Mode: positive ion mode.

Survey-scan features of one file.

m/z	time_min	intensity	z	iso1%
545.401	13.73	1.5e1	1	53
144.989	13.74	1.3e1	-	-
102.133	13.74	1.0e1	-	-
113.970	13.75	1.5e1	-	-
245.880	13.75	1.3e1	-	-
182.973	13.76	3.2e1	-	-
525.383	13.76	2.7e1	-	-
142.995	13.77	1.6e1	-	-
138.982	13.77	1.2e1	-	-
143.966	13.77	5.4e1	-	-
141.991	13.77	3.8e1	-	-
607.271	13.77	1.6e1	-	-
468.393	13.77	1.6e1	-	-
531.372	13.77	9.1e0	-	-
141.986	13.78	4.6e1	-	-
145.959	13.78	2.4e1	-	-
114.015	13.78	1.0e1	-	-
113.019	13.79	3.5e1	-	-
263.242	13.79	2.7e1	-	-
113.970	13.81	2.0e1	-	-
385.304	13.81	1.5e1	-	-
790.598	13.81	1.4e1	-	-
319.296	13.81	1.3e1	-	-
117.967	13.81	1.2e1	-	-
140.998	13.82	4.0e1	-	-
284.925	13.82	1.9e1	-	-
280.276	13.82	1.2e1	-	-
424.371	13.82	1.1e1	-	-
364.338	13.82	1.1e1	-	-
633.432	13.82	9.1e0	-	-
112.522	13.84	3.3e1	-	-
452.414	13.84	2.2e1	-	-
182.973	13.86	3.7e1	-	-
142.993	13.86	2.0e1	-	-
101.072	13.86	1.8e1	-	-
145.960	13.88	2.1e1	-	-
101.514	13.88	1.1e1	-	-
125.974	13.88	1.0e1	-	-
282.916	13.88	9.1e0	-	-
186.987	13.88	3.0e1	-	-
408.380	13.89	1.5e1	-	-
429.331	13.89	1.2e1	-	-
702.566	13.90	1.8e1	-	-
101.079	13.90	1.3e1	-	-
141.001	13.91	4.1e1	-	-
245.888	13.91	2.3e1	-	-
165.995	13.91	2.2e1	-	-
408.373	13.91	2.1e1	-	-
614.490	13.91	9.1e0	-	-
137.968	13.92	1.3e1	-	-
101.076	13.94	2.2e1	-	-
184.995	13.94	5.7e1	-	-
223.998	13.94	2.9e1	-	-
156.993	13.94	1.2e1	-	-
102.097	13.94	1.1e1	-	-
364.346	13.94	9.1e0	-	-
142.998	13.95	1.5e1	-	-
537.191	13.95	1.3e1	-	-
140.961	13.95	1.1e1	-	-
143.964	13.96	4.9e1	-	-
145.964	13.96	2.4e1	-	-
579.304	13.97	1.0e1	-	-
337.283	13.98	3.5e1	-	-
113.968	13.99	1.1e1	-	-
506.272	13.99	2.9e1	-	-
613.224	14.00	1.7e1	-	-
100.965	14.00	1.1e1	-	-
143.968	14.01	5.0e1	-	-
291.616	14.01	1.8e1	-	-
578.190	14.02	2.2e1	-	-
144.996	14.02	1.4e1	-	-
578.204	14.03	2.8e1	-	-
110.021	14.03	1.6e1	-	-
165.997	14.03	1.6e1	-	-
966.575	14.04	2.7e1	-	-
125.975	14.04	1.1e1	-	-
540.212	14.05	4.5e1	-	-
511.230	14.05	2.0e1	-	-
113.967	14.05	1.4e1	-	-
536.188	14.05	2.0e1	-	-
353.331	14.05	1.5e1	-	-
791.584	14.05	1.0e1	-	-
241.894	14.06	1.9e1	-	-
271.602	14.06	1.6e1	-	-
443.351	14.06	1.2e1	-	-
686.122	14.06	1.1e1	-	-
620.598	14.06	9.1e0	-	-
834.609	14.06	9.1e0	-	-
141.989	14.07	4.2e1	-	-
312.270	14.07	4.2e1	-	-
112.519	14.07	3.4e1	-	-
271.608	14.07	1.6e1	-	-
599.424	14.07	1.4e1	-	-
467.278	14.08	3.9e1	-	-
284.916	14.08	1.5e1	-	-
101.512	14.08	1.0e1	-	-
182.973	14.09	3.2e1	-	-
302.995	14.09	2.3e1	-	-
702.551	14.09	1.6e1	-	-
947.527	14.09	1.5e1	-	-
512.738	14.09	1.0e1	-	-
452.404	14.10	2.8e1	-	-
511.747	14.10	1.3e1	-	-
542.196	14.10	2.8e1	-	-
746.574	14.10	1.6e1	-	-
309.109	14.10	1.5e1	-	-
503.233	14.11	1.5e1	-	-
443.340	14.11	1.4e1	-	-
292.122	14.11	1.2e1	-	-
270.605	14.13	3.4e1	-	-
154.974	14.13	1.3e1	-	-
538.532	14.13	1.0e1	-	-
261.231	14.14	3.7e1	-	-
417.246	14.14	3.2e1	-	-
578.209	14.14	2.8e1	-	-
511.243	14.14	2.8e1	-	-
377.346	14.14	1.0e1	-	-
1023.455	14.15	2.0e1	-	-
685.150	14.15	1.9e1	-	-
948.525	14.15	1.1e1	-	-
947.541	14.16	2.2e1	-	-
658.523	14.16	1.4e1	-	-
109.101	14.16	9.1e0	-	-
417.260	14.16	3.2e1	-	-
195.145	14.16	1.2e1	-	-
117.968	14.16	1.1e1	-	-
502.233	14.17	2.2e1	-	-
144.980	14.17	9.1e0	-	-
314.287	14.18	2.5e1	-	-
543.209	14.18	2.1e1	-	-
539.702	14.18	9.1e0	-	-
141.004	14.19	2.6e1	-	-
987.527	14.19	1.5e1	-	-
506.272	14.20	3.7e1	-	-
537.197	14.20	3.2e1	-	-
417.253	14.21	2.8e1	-	-
384.203	14.21	1.9e1	-	-
145.965	14.21	1.8e1	-	-
508.268	14.21	9.1e0	-	-
1021.470	14.21	4.2e1	1	41
712.485	14.21	2.6e1	1	31
110.021	14.21	1.3e1	-	-
549.433	14.22	4.0e1	1	54
291.620	14.22	2.4e1	-	-
599.417	14.22	2.2e1	-	-
570.473	14.22	2.1e1	-	-
101.512	14.22	1.1e1	-	-
243.894	14.23	3.5e1	-	-
512.227	14.23	1.9e1	-	-
580.220	14.23	1.7e1	-	-
658.532	14.23	1.0e1	-	-
503.235	14.23	1.0e1	-	-
639.142	14.24	2.6e1	-	-
640.130	14.24	1.3e1	-	-
693.467	14.24	1.0e1	-	-
145.962	14.25	1.9e1	-	-
614.483	14.25	1.5e1	-	-
496.445	14.25	1.3e1	-	-
269.092	14.25	1.2e1	-	-
503.726	14.25	9.1e0	-	-
540.206	14.26	5.2e1	-	-
966.571	14.26	3.4e1	-	-
536.200	14.26	2.1e1	-	-
632.620	14.26	9.1e0	-	-
485.302	14.27	4.7e1	-	-
302.989	14.27	4.6e1	-	-
290.618	14.27	4.4e1	-	-
672.441	14.27	2.0e1	-	-
383.255	14.27	1.5e1	-	-
355.293	14.27	1.4e1	-	-
552.562	14.27	9.1e0	-	-
599.422	14.27	5.8e1	1	55
271.597	14.27	2.1e1	-	-
165.994	14.27	1.7e1	-	-
685.140	14.27	1.6e1	-	-
182.968	14.28	3.0e1	-	-
542.199	14.28	2.8e1	-	-
1023.468	14.28	2.7e1	-	-
618.436	14.28	2.0e1	-	-
615.413	14.29	4.2e1	-	-
616.424	14.29	3.7e1	-	-
566.556	14.29	1.0e1	-	-
1022.473	14.29	1.0e1	-	-
543.201	14.30	2.9e1	-	-
284.921	14.30	2.2e1	-	-
487.373	14.30	1.9e1	-	-
312.271	14.31	3.8e1	-	-
466.428	14.31	3.4e1	-	-
966.564	14.32	2.5e1	-	-
443.350	14.32	2.4e1	-	-
378.372	14.32	1.0e1	-	-
582.615	14.32	1.0e1	-	-
449.272	14.32	5.6e1	-	-
143.966	14.32	5.1e1	-	-
312.276	14.32	3.8e1	-	-
1025.494	14.32	2.0e1	-	-
687.135	14.32	1.7e1	-	-
541.708	14.32	1.3e1	-	-
302.985	14.33	5.2e1	-	-
291.619	14.33	2.7e1	-	-
